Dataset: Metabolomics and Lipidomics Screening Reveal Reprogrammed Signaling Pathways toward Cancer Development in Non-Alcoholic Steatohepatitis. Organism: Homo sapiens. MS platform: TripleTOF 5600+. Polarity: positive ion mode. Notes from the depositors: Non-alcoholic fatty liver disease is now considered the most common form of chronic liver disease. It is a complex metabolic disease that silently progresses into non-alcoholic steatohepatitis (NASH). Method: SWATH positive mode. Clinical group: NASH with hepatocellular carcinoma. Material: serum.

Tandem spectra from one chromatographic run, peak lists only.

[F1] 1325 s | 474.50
m/z 163.149 <293>; 205.159 <367>; 223.169 <999>; 279.233 <371>; 411.327 <311>; 413.342 <415>; 429.343 <435>; 431.356 <537>; 447.347 <738>; 449.363 <425>; 457.367 <348>; 459.382 <337>; 465.363 <640>; 469.331 <540>.

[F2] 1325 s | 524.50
m/z 391.357 <250>; 465.375 <328>; 483.386 <313>; 485.399 <325>; 501.394 <999>; 502.399 <463>; 503.409 <874>; 504.414 <374>; 505.333 <261>; 515.375 <312>; 517.387 <505>; 519.403 <492>; 521.419 <719>; 522.424 <404>.

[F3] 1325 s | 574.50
m/z 279.234 <270>; 521.420 <350>; 539.433 <178>; 550.629 <183>; 551.375 <310>; 553.392 <238>; 555.347 <301>; 557.362 <759>; 558.366 <376>; 559.381 <692>; 560.387 <369>; 561.411 <999>; 562.415 <387>; 563.423 <223>.

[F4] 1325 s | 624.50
m/z 279.234 <414>; 573.455 <333>; 575.468 <999>; 576.472 <488>; 591.464 <329>; 603.404 <553>; 605.418 <484>; 607.452 <454>; 609.465 <290>; 611.460 <303>; 613.445 <442>; 615.458 <646>; 616.464 <325>; 621.413 <276>.

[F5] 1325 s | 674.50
m/z 184.073 <728>; 650.445 <594>; 651.452 <999>; 652.451 <480>; 653.417 <460>; 659.430 <297>; 661.424 <624>; 663.437 <872>; 664.449 <436>; 665.438 <542>; 667.441 <307>; 669.387 <396>; 671.404 <296>; 672.522 <578>.

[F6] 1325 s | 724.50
m/z 184.073 <999>; 185.075 <109>; 701.429 <134>; 701.559 <937>; 702.564 <514>; 703.564 <270>; 705.511 <119>; 706.519 <127>; 711.493 <110>; 715.458 <145>; 716.532 <247>; 717.529 <163>; 719.562 <125>; 724.507 <198>.

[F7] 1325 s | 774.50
m/z 184.072 <609>; 185.077 <84>; 737.453 <67>; 756.551 <190>; 757.547 <104>; 757.606 <62>; 758.568 <999>; 759.569 <588>; 760.575 <268>; 761.576 <115>; 765.537 <74>; 770.523 <104>; 771.527 <97>; 772.550 <63>.

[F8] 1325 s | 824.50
m/z 184.072 <401>; 804.556 <294>; 805.557 <174>; 806.568 <999>; 807.575 <560>; 808.581 <480>; 809.577 <279>; 815.548 <253>; 816.552 <147>; 818.522 <258>; 819.513 <210>; 820.523 <781>; 821.529 <389>; 822.528 <214>.

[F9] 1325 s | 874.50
m/z 575.499 <854>; 576.499 <430>; 599.495 <508>; 603.529 <999>; 604.536 <445>; 851.544 <840>; 852.550 <559>; 853.558 <921>; 854.555 <509>; 855.552 <844>; 857.532 <823>; 858.555 <451>; 870.589 <750>; 871.620 <835>.

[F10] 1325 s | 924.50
m/z 627.537 <230>; 901.532 <999>; 902.520 <539>; 903.522 <232>; 909.541 <304>; 911.446 <331>; 912.463 <227>; 912.602 <220>; 913.481 <177>; 913.585 <297>; 914.654 <367>; 915.630 <194>; 917.588 <170>; 924.507 <242>.

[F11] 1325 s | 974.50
m/z 507.277 <952>; 508.288 <392>; 515.370 <309>; 523.259 <999>; 524.262 <352>; 525.270 <342>; 527.257 <414>; 543.228 <392>; 545.230 <701>; 955.627 <339>; 958.648 <470>; 966.630 <354>; 969.617 <321>; 970.589 <320>.

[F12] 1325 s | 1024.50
m/z 527.257 <635>; 529.340 <673>; 533.372 <604>; 539.429 <643>; 541.387 <623>; 543.230 <931>; 561.415 <717>; 577.374 <777>; 1001.634 <859>; 1009.699 <604>; 1011.570 <588>; 1018.643 <673>; 1019.618 <999>; 1021.658 <589>.

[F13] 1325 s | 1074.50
m/z 533.360 <575>; 539.425 <579>; 543.221 <852>; 555.351 <517>; 557.355 <752>; 559.375 <528>; 561.409 <954>; 577.380 <995>; 578.387 <519>; 1062.662 <683>; 1063.654 <815>; 1064.668 <686>; 1065.674 <999>; 1068.671 <926>.

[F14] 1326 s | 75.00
m/z 51.022 <72>; 53.001 <163>; 53.037 <82>; 58.064 <88>; 58.866 <66>; 59.049 <999>; 60.044 <398>; 61.029 <136>; 65.038 <53>; 67.056 <45>; 69.043 <239>; 70.063 <88>; 72.046 <34>; 72.082 <37>.

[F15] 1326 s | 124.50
m/z 58.066 <915>; 59.050 <801>; 65.039 <799>; 73.065 <426>; 77.040 <465>; 91.054 <407>; 93.059 <347>; 106.066 <337>; 108.080 <683>; 109.012 <470>; 115.056 <286>; 118.086 <999>; 121.030 <613>; 122.097 <708>.

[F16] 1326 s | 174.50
m/z 55.055 <108>; 57.070 <107>; 73.064 <109>; 79.055 <98>; 91.054 <190>; 93.065 <102>; 102.091 <171>; 133.101 <110>; 135.110 <158>; 149.025 <230>; 158.101 <120>; 158.155 <999>; 159.158 <97>; 170.096 <102>.

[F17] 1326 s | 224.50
m/z 67.054 <422>; 79.055 <460>; 81.070 <440>; 91.055 <326>; 93.070 <757>; 95.087 <344>; 107.086 <430>; 121.101 <424>; 135.081 <325>; 149.023 <578>; 149.095 <303>; 163.148 <719>; 205.158 <999>; 220.181 <306>.

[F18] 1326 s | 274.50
m/z 57.070 <100>; 67.054 <128>; 81.070 <143>; 95.085 <122>; 135.116 <88>; 149.024 <999>; 149.133 <82>; 150.026 <111>; 158.155 <173>; 247.242 <79>; 251.201 <112>; 256.299 <78>; 270.280 <780>; 271.284 <237>.

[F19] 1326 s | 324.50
m/z 69.070 <256>; 81.070 <222>; 185.117 <476>; 241.178 <346>; 265.253 <260>; 270.276 <470>; 295.225 <241>; 297.282 <648>; 304.301 <303>; 312.360 <999>; 313.270 <649>; 313.365 <237>; 315.252 <390>; 319.295 <381>.

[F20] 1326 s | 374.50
m/z 133.100 <329>; 149.024 <763>; 175.148 <281>; 319.300 <692>; 336.324 <793>; 337.310 <767>; 338.329 <284>; 339.216 <454>; 354.336 <999>; 355.337 <347>; 357.290 <476>; 363.291 <878>; 365.296 <299>; 369.349 <646>.

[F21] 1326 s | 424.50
m/z 149.024 <130>; 171.139 <999>; 172.143 <128>; 387.327 <262>; 389.341 <141>; 401.339 <135>; 403.341 <288>; 404.330 <142>; 405.340 <292>; 411.328 <243>; 413.342 <233>; 417.335 <150>; 420.334 <129>; 421.336 <154>.

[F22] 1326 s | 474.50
m/z 223.171 <999>; 279.234 <548>; 411.327 <395>; 413.343 <531>; 429.343 <536>; 431.357 <728>; 433.368 <366>; 447.349 <882>; 449.364 <499>; 457.367 <445>; 459.383 <486>; 465.366 <863>; 467.378 <377>; 469.332 <470>.

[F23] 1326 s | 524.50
m/z 465.375 <337>; 467.388 <240>; 483.386 <329>; 485.401 <289>; 501.395 <999>; 502.399 <460>; 503.409 <754>; 504.413 <352>; 505.333 <238>; 515.374 <272>; 517.387 <450>; 519.405 <429>; 521.420 <673>; 522.424 <369>.

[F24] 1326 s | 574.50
m/z 279.233 <287>; 521.423 <377>; 522.426 <164>; 550.632 <167>; 551.375 <309>; 553.393 <214>; 555.350 <290>; 557.363 <747>; 558.368 <354>; 559.383 <666>; 560.393 <276>; 561.412 <999>; 562.418 <385>; 563.427 <234>.

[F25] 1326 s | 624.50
m/z 279.232 <337>; 575.465 <799>; 576.468 <365>; 601.389 <422>; 603.405 <659>; 605.414 <572>; 607.452 <470>; 608.459 <335>; 609.469 <363>; 611.445 <444>; 613.441 <497>; 614.440 <331>; 615.457 <999>; 616.462 <396>.

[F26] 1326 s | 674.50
m/z 184.074 <645>; 650.448 <590>; 651.457 <925>; 652.449 <452>; 653.426 <459>; 657.445 <312>; 659.425 <394>; 661.412 <635>; 663.443 <999>; 664.447 <397>; 665.449 <520>; 669.395 <344>; 671.411 <302>; 672.525 <493>.

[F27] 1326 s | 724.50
m/z 184.072 <999>; 701.407 <122>; 701.555 <938>; 702.556 <526>; 703.567 <226>; 704.556 <112>; 705.506 <210>; 707.456 <107>; 709.486 <119>; 713.476 <163>; 716.539 <225>; 717.543 <144>; 719.563 <165>; 721.483 <152>.

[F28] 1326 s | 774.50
m/z 184.073 <609>; 185.078 <77>; 754.545 <47>; 756.557 <178>; 757.555 <168>; 758.571 <999>; 759.575 <540>; 760.581 <218>; 761.584 <110>; 766.563 <47>; 768.531 <46>; 770.517 <96>; 771.527 <71>; 772.535 <62>.

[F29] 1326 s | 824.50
m/z 184.074 <341>; 803.514 <167>; 804.560 <298>; 805.553 <222>; 806.574 <999>; 807.578 <536>; 808.586 <480>; 809.584 <238>; 815.556 <235>; 818.512 <322>; 819.520 <175>; 820.530 <877>; 821.532 <435>; 822.536 <234>.

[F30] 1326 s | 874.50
m/z 575.504 <846>; 599.505 <635>; 601.522 <381>; 603.536 <679>; 851.562 <999>; 852.548 <592>; 853.553 <922>; 854.540 <704>; 855.558 <552>; 857.523 <513>; 857.588 <422>; 859.528 <612>; 870.608 <709>; 874.493 <793>.

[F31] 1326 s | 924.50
m/z 627.536 <312>; 628.529 <213>; 901.528 <999>; 902.513 <425>; 903.539 <298>; 904.594 <304>; 909.552 <359>; 911.450 <358>; 912.464 <230>; 912.607 <223>; 914.620 <248>; 915.650 <260>; 920.601 <170>; 921.489 <210>.

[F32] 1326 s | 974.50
m/z 507.280 <999>; 523.251 <879>; 525.260 <400>; 527.262 <474>; 529.266 <355>; 531.337 <355>; 543.231 <550>; 953.621 <373>; 955.641 <394>; 964.663 <397>; 965.728 <377>; 969.619 <428>; 970.606 <438>; 971.627 <366>.

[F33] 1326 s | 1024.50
m/z 521.418 <695>; 539.421 <593>; 543.228 <633>; 561.398 <984>; 577.391 <999>; 595.307 <620>; 1001.656 <771>; 1006.649 <772>; 1008.577 <685>; 1009.598 <701>; 1011.577 <774>; 1017.648 <601>; 1021.508 <815>; 1022.629 <583>.

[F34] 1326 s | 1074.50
m/z 521.423 <326>; 543.227 <759>; 557.354 <471>; 559.390 <419>; 561.410 <906>; 562.413 <322>; 575.373 <314>; 575.469 <331>; 577.389 <999>; 578.389 <332>; 1052.668 <351>; 1060.617 <352>; 1061.650 <562>; 1063.661 <458>.

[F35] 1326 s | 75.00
m/z 51.021 <70>; 53.001 <195>; 53.037 <87>; 55.052 <69>; 57.032 <32>; 58.063 <37>; 59.049 <999>; 60.044 <232>; 60.080 <33>; 61.030 <111>; 65.036 <45>; 69.043 <205>; 70.066 <47>; 72.079 <47>.

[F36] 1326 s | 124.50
m/z 58.066 <808>; 59.050 <934>; 65.038 <775>; 72.081 <252>; 73.065 <718>; 77.039 <412>; 91.055 <346>; 107.072 <324>; 108.080 <381>; 118.087 <999>; 120.083 <369>; 121.028 <430>; 121.089 <251>; 122.096 <612>.

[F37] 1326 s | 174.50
m/z 57.070 <111>; 93.067 <97>; 102.091 <167>; 107.088 <112>; 133.100 <89>; 135.106 <150>; 149.023 <253>; 152.144 <86>; 158.096 <146>; 158.154 <999>; 159.156 <107>; 162.119 <102>; 163.041 <83>; 170.096 <97>.

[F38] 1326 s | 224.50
m/z 67.054 <431>; 79.054 <412>; 81.070 <397>; 91.054 <391>; 93.070 <735>; 95.085 <329>; 107.086 <332>; 121.101 <351>; 131.085 <269>; 135.079 <277>; 149.023 <433>; 149.094 <309>; 163.147 <649>; 205.157 <999>.

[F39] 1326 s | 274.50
m/z 57.069 <91>; 67.053 <99>; 71.085 <63>; 81.069 <124>; 95.084 <114>; 121.100 <62>; 135.116 <73>; 149.023 <999>; 150.025 <134>; 158.153 <154>; 205.086 <72>; 251.198 <85>; 270.279 <738>; 271.283 <233>.

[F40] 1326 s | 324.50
m/z 121.101 <261>; 135.117 <214>; 185.119 <316>; 241.178 <272>; 247.241 <320>; 265.255 <289>; 270.281 <312>; 295.229 <245>; 297.279 <691>; 312.363 <999>; 313.272 <784>; 314.278 <263>; 315.246 <358>; 319.289 <430>.

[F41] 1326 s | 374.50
m/z 133.099 <315>; 135.119 <297>; 149.025 <712>; 247.242 <320>; 265.255 <475>; 319.303 <662>; 336.326 <757>; 337.319 <529>; 339.221 <405>; 339.288 <496>; 354.338 <999>; 357.289 <486>; 363.293 <825>; 369.351 <688>.

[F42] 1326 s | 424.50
m/z 149.024 <127>; 171.139 <999>; 172.142 <167>; 387.328 <268>; 389.343 <127>; 401.345 <129>; 403.348 <338>; 404.332 <144>; 405.336 <267>; 411.328 <286>; 413.342 <308>; 419.324 <146>; 420.331 <151>; 421.332 <136>.

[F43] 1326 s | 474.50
m/z 163.149 <295>; 205.161 <401>; 223.170 <999>; 279.233 <380>; 411.328 <427>; 413.342 <502>; 429.342 <494>; 431.356 <617>; 447.349 <931>; 449.364 <562>; 457.367 <314>; 459.383 <297>; 465.366 <695>; 469.331 <526>.

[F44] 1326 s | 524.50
m/z 465.373 <341>; 467.388 <219>; 483.383 <290>; 485.399 <285>; 501.394 <999>; 502.398 <482>; 503.407 <640>; 504.414 <276>; 505.333 <202>; 515.373 <245>; 517.385 <413>; 519.404 <380>; 521.418 <552>; 522.423 <317>.

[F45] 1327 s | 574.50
m/z 279.232 <262>; 521.419 <263>; 539.431 <145>; 550.624 <163>; 551.369 <267>; 553.389 <240>; 555.344 <287>; 557.359 <708>; 558.362 <357>; 559.378 <688>; 560.382 <418>; 561.408 <999>; 562.410 <396>; 563.421 <226>.

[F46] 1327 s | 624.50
m/z 575.469 <525>; 601.389 <427>; 603.409 <581>; 604.415 <319>; 605.418 <522>; 606.411 <281>; 607.453 <503>; 609.468 <284>; 611.450 <293>; 613.446 <518>; 614.445 <289>; 615.459 <999>; 616.464 <394>; 619.406 <334>.

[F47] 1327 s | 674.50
m/z 184.072 <719>; 650.445 <643>; 651.450 <999>; 652.447 <378>; 653.428 <459>; 659.416 <331>; 661.423 <590>; 663.442 <892>; 664.437 <585>; 665.431 <560>; 666.446 <295>; 669.395 <408>; 671.416 <308>; 672.520 <564>.

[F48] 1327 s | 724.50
m/z 184.073 <999>; 185.076 <125>; 701.411 <125>; 701.557 <890>; 702.560 <492>; 703.560 <278>; 704.546 <111>; 705.481 <150>; 707.490 <151>; 713.479 <116>; 715.482 <173>; 716.546 <168>; 718.547 <113>; 719.558 <133>.

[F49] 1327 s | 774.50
m/z 184.072 <551>; 185.074 <73>; 737.445 <56>; 756.551 <186>; 757.552 <145>; 758.568 <999>; 759.574 <522>; 760.573 <241>; 761.581 <118>; 765.530 <54>; 766.542 <51>; 770.520 <99>; 771.523 <84>; 772.559 <58>.

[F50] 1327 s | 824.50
m/z 184.074 <360>; 802.538 <139>; 804.551 <296>; 805.560 <156>; 806.572 <999>; 807.573 <578>; 808.583 <504>; 809.587 <225>; 815.549 <212>; 816.563 <140>; 818.520 <234>; 820.530 <540>; 821.531 <339>; 822.529 <173>.

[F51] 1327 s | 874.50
m/z 575.501 <951>; 599.502 <832>; 603.535 <882>; 851.538 <748>; 852.553 <539>; 853.557 <847>; 854.551 <557>; 857.528 <999>; 858.535 <528>; 859.533 <554>; 869.548 <549>; 870.598 <672>; 871.594 <649>; 874.492 <680>.

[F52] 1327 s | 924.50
m/z 625.519 <314>; 627.530 <347>; 629.552 <276>; 901.516 <999>; 902.535 <500>; 903.528 <538>; 904.578 <434>; 907.525 <275>; 908.574 <237>; 909.557 <280>; 911.452 <327>; 914.626 <614>; 917.538 <223>; 924.505 <387>.

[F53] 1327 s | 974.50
m/z 507.277 <936>; 523.256 <999>; 525.262 <464>; 527.260 <498>; 543.224 <633>; 545.230 <311>; 950.632 <307>; 953.632 <617>; 954.619 <506>; 955.620 <412>; 957.633 <430>; 963.519 <327>; 969.591 <371>; 972.624 <312>.

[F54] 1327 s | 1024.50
m/z 543.240 <551>; 557.351 <615>; 561.214 <719>; 579.332 <686>; 595.313 <606>; 1001.638 <765>; 1006.660 <709>; 1008.649 <768>; 1009.688 <577>; 1011.567 <999>; 1012.554 <636>; 1014.556 <652>; 1016.610 <846>; 1019.641 <560>.

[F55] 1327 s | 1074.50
m/z 521.423 <706>; 535.391 <613>; 539.436 <470>; 541.387 <409>; 543.231 <723>; 557.357 <773>; 559.383 <601>; 561.418 <628>; 577.383 <999>; 1061.667 <595>; 1062.637 <435>; 1064.648 <640>; 1065.670 <427>; 1070.695 <470>.

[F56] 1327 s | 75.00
m/z 51.023 <46>; 52.032 <38>; 53.002 <105>; 53.039 <70>; 58.065 <27>; 59.049 <999>; 60.046 <204>; 61.029 <98>; 65.041 <23>; 67.052 <29>; 69.042 <126>; 70.065 <56>; 72.043 <35>; 72.083 <35>.

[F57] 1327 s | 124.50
m/z 58.066 <295>; 59.049 <807>; 65.038 <436>; 72.082 <264>; 77.038 <368>; 91.055 <391>; 93.056 <385>; 107.075 <227>; 108.080 <361>; 109.011 <273>; 114.091 <197>; 118.086 <999>; 121.027 <240>; 122.097 <351>.

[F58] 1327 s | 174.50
m/z 57.069 <111>; 73.062 <119>; 91.052 <97>; 93.060 <115>; 102.090 <162>; 120.081 <97>; 135.107 <103>; 149.021 <156>; 152.142 <92>; 158.094 <105>; 158.152 <999>; 159.157 <137>; 164.140 <105>; 170.093 <167>.

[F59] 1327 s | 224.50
m/z 67.053 <315>; 79.053 <311>; 81.069 <329>; 91.053 <283>; 93.068 <613>; 95.084 <260>; 107.083 <321>; 121.100 <347>; 131.084 <263>; 135.081 <317>; 149.023 <629>; 149.096 <309>; 163.146 <670>; 205.158 <999>.

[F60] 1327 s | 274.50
m/z 57.069 <91>; 67.053 <124>; 81.068 <119>; 95.084 <117>; 121.100 <57>; 135.114 <65>; 149.023 <999>; 150.026 <106>; 158.153 <164>; 251.198 <87>; 256.298 <67>; 265.252 <67>; 270.277 <753>; 271.282 <213>.

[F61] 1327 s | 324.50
m/z 95.085 <194>; 121.100 <221>; 185.117 <363>; 241.177 <297>; 247.243 <184>; 265.253 <185>; 270.279 <224>; 281.245 <165>; 297.276 <601>; 312.360 <999>; 313.269 <469>; 313.366 <186>; 315.245 <216>; 319.291 <261>.

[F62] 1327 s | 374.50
m/z 133.097 <445>; 149.023 <833>; 265.249 <448>; 319.300 <760>; 336.325 <657>; 337.309 <774>; 339.212 <705>; 339.287 <383>; 354.337 <968>; 355.334 <462>; 357.298 <612>; 363.289 <999>; 369.347 <599>; 372.346 <451>.

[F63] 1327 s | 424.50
m/z 171.136 <999>; 385.307 <158>; 387.323 <372>; 389.336 <169>; 401.339 <182>; 403.348 <328>; 405.335 <373>; 407.321 <136>; 411.323 <422>; 412.325 <158>; 413.339 <403>; 417.333 <206>; 419.323 <230>; 421.333 <155>.

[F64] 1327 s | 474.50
m/z 223.167 <999>; 279.229 <422>; 411.324 <404>; 413.339 <482>; 415.353 <329>; 429.338 <511>; 431.350 <689>; 447.345 <932>; 448.347 <376>; 449.357 <474>; 457.363 <369>; 459.377 <390>; 465.361 <855>; 469.326 <598>.

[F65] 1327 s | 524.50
m/z 465.369 <414>; 467.383 <219>; 483.379 <295>; 485.394 <271>; 501.388 <999>; 502.393 <494>; 503.402 <591>; 504.408 <285>; 515.369 <212>; 517.383 <359>; 519.399 <380>; 520.402 <188>; 521.414 <536>; 522.419 <305>.

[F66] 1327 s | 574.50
m/z 279.228 <275>; 521.417 <355>; 539.433 <176>; 550.624 <165>; 551.366 <254>; 553.387 <259>; 555.343 <301>; 557.356 <708>; 558.361 <374>; 559.375 <691>; 560.381 <288>; 561.405 <999>; 562.409 <367>; 563.421 <214>.

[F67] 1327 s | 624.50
m/z 279.230 <319>; 573.444 <292>; 575.463 <974>; 576.468 <459>; 601.383 <365>; 603.399 <667>; 605.412 <508>; 607.447 <533>; 609.458 <357>; 611.444 <385>; 613.440 <526>; 615.454 <999>; 616.462 <390>; 617.457 <308>.

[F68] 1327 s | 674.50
m/z 184.072 <637>; 650.440 <608>; 651.446 <999>; 652.450 <503>; 653.430 <510>; 659.425 <451>; 661.409 <638>; 662.415 <321>; 663.438 <959>; 664.448 <435>; 665.438 <527>; 666.441 <270>; 669.385 <342>; 672.519 <484>.

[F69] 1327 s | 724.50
m/z 184.073 <999>; 701.560 <894>; 702.565 <463>; 703.440 <144>; 703.565 <236>; 704.509 <124>; 705.463 <124>; 706.497 <146>; 711.485 <125>; 713.481 <127>; 716.556 <208>; 717.530 <107>; 719.557 <131>; 721.504 <132>.

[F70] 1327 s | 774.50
m/z 184.072 <538>; 185.075 <77>; 737.452 <56>; 755.499 <57>; 756.546 <159>; 757.554 <168>; 758.566 <999>; 759.571 <526>; 760.574 <256>; 761.577 <96>; 765.538 <64>; 770.512 <91>; 771.530 <60>; 772.540 <68>.

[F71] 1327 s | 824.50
m/z 184.073 <359>; 804.562 <280>; 805.555 <202>; 806.567 <999>; 807.570 <527>; 808.581 <482>; 809.583 <228>; 815.548 <229>; 817.559 <151>; 818.511 <266>; 819.515 <197>; 820.522 <702>; 821.532 <400>; 822.527 <199>.

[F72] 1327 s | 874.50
m/z 575.499 <953>; 599.494 <589>; 601.511 <512>; 603.526 <750>; 851.544 <976>; 852.544 <754>; 853.540 <999>; 854.549 <790>; 855.563 <675>; 856.562 <549>; 857.528 <840>; 870.602 <852>; 871.571 <515>; 874.495 <975>.

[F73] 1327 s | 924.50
m/z 625.515 <209>; 900.506 <342>; 901.520 <999>; 902.532 <660>; 903.527 <444>; 909.568 <276>; 910.535 <225>; 911.453 <374>; 911.557 <365>; 912.462 <195>; 913.618 <340>; 914.636 <362>; 915.651 <310>; 924.504 <214>.

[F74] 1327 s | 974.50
m/z 507.278 <993>; 523.264 <784>; 525.261 <756>; 527.252 <999>; 528.267 <495>; 543.235 <602>; 545.236 <553>; 951.535 <677>; 953.616 <509>; 954.622 <873>; 957.638 <849>; 958.640 <732>; 959.559 <470>; 970.614 <487>.

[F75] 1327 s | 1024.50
m/z 527.254 <694>; 531.343 <657>; 541.389 <611>; 543.235 <999>; 559.374 <728>; 1002.653 <627>; 1004.625 <819>; 1006.689 <747>; 1007.633 <766>; 1008.582 <627>; 1011.559 <784>; 1014.614 <646>; 1016.589 <614>; 1022.643 <648>.

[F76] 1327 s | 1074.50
m/z 533.371 <482>; 543.230 <760>; 557.363 <786>; 559.372 <480>; 561.412 <838>; 577.382 <882>; 1057.611 <553>; 1059.630 <823>; 1061.644 <856>; 1062.651 <603>; 1063.652 <999>; 1065.688 <920>; 1067.637 <682>; 1068.647 <461>.

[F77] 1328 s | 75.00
m/z 51.023 <57>; 53.003 <184>; 53.039 <101>; 55.053 <110>; 56.051 <49>; 59.050 <999>; 60.046 <280>; 60.080 <46>; 61.028 <63>; 65.037 <62>; 69.046 <201>; 70.066 <39>; 72.083 <26>; 73.065 <100>.

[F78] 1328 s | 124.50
m/z 58.065 <664>; 59.049 <999>; 65.038 <545>; 73.063 <294>; 77.039 <460>; 79.055 <263>; 91.053 <259>; 93.056 <320>; 103.054 <257>; 108.084 <468>; 109.009 <354>; 118.086 <871>; 121.028 <460>; 122.095 <601>.

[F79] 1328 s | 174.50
m/z 57.070 <98>; 91.053 <103>; 93.065 <156>; 102.090 <138>; 135.107 <117>; 149.022 <293>; 152.143 <88>; 158.094 <106>; 158.152 <999>; 159.155 <186>; 162.126 <91>; 163.135 <107>; 170.095 <107>; 172.110 <103>.

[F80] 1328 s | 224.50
m/z 67.053 <341>; 79.053 <400>; 81.068 <424>; 91.053 <278>; 93.068 <609>; 95.084 <337>; 107.084 <379>; 121.101 <386>; 131.083 <289>; 135.080 <373>; 149.023 <644>; 149.095 <281>; 163.147 <780>; 205.159 <999>.

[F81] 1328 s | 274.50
m/z 57.069 <98>; 67.054 <138>; 81.069 <147>; 95.084 <149>; 121.100 <81>; 135.115 <85>; 149.023 <999>; 150.026 <120>; 158.154 <141>; 251.199 <101>; 256.299 <68>; 263.235 <82>; 270.277 <697>; 271.283 <198>.

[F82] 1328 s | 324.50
m/z 139.110 <193>; 147.079 <205>; 185.118 <278>; 241.178 <266>; 247.243 <187>; 265.252 <191>; 270.279 <226>; 295.223 <233>; 297.275 <621>; 304.299 <202>; 312.362 <999>; 313.268 <665>; 315.249 <324>; 319.296 <358>.

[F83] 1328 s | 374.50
m/z 133.098 <424>; 149.022 <887>; 265.251 <433>; 301.286 <394>; 319.298 <760>; 336.322 <821>; 337.317 <521>; 339.215 <611>; 339.286 <606>; 354.334 <999>; 357.290 <673>; 363.289 <878>; 369.349 <646>; 372.343 <672>.

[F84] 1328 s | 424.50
m/z 171.136 <999>; 387.324 <377>; 389.338 <200>; 401.337 <208>; 403.351 <365>; 404.350 <175>; 405.336 <416>; 411.323 <431>; 413.339 <375>; 414.341 <160>; 417.334 <198>; 419.318 <184>; 420.326 <154>; 421.333 <155>.

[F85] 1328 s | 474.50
m/z 205.158 <342>; 223.168 <999>; 279.230 <388>; 411.324 <411>; 413.340 <423>; 429.340 <454>; 431.353 <524>; 447.344 <932>; 448.351 <362>; 449.358 <458>; 457.362 <351>; 459.381 <342>; 465.363 <794>; 469.328 <566>.

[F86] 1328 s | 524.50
m/z 465.371 <389>; 467.384 <196>; 483.382 <284>; 485.396 <239>; 501.390 <999>; 502.395 <488>; 503.404 <532>; 504.411 <263>; 515.372 <209>; 517.385 <342>; 519.401 <344>; 520.406 <163>; 521.417 <498>; 522.421 <272>.

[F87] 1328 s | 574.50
m/z 279.232 <302>; 503.409 <189>; 521.421 <392>; 550.629 <173>; 551.371 <219>; 553.392 <274>; 555.347 <302>; 557.360 <820>; 558.365 <396>; 559.381 <722>; 560.382 <284>; 561.409 <999>; 562.415 <370>; 563.424 <214>.

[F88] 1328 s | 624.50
m/z 279.231 <340>; 575.465 <999>; 576.470 <457>; 601.387 <351>; 603.403 <612>; 605.414 <522>; 606.425 <308>; 607.451 <505>; 609.464 <404>; 611.447 <423>; 613.443 <610>; 615.458 <976>; 616.461 <429>; 621.417 <305>.

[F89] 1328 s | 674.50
m/z 184.073 <669>; 650.443 <559>; 651.453 <999>; 652.455 <452>; 653.432 <367>; 659.408 <393>; 661.408 <557>; 662.417 <349>; 663.443 <800>; 664.441 <452>; 665.429 <479>; 669.387 <506>; 671.416 <367>; 672.515 <554>.

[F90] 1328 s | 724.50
m/z 184.073 <999>; 185.075 <118>; 701.410 <121>; 701.560 <903>; 702.561 <491>; 703.559 <233>; 705.527 <104>; 707.491 <123>; 708.481 <107>; 713.478 <113>; 716.534 <151>; 717.537 <132>; 718.535 <175>; 719.535 <216>.

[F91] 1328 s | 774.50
m/z 184.073 <565>; 185.076 <100>; 737.448 <55>; 756.553 <169>; 757.552 <148>; 758.571 <999>; 759.575 <523>; 760.580 <256>; 761.580 <113>; 762.569 <58>; 768.545 <49>; 770.535 <92>; 771.522 <89>; 772.544 <63>.
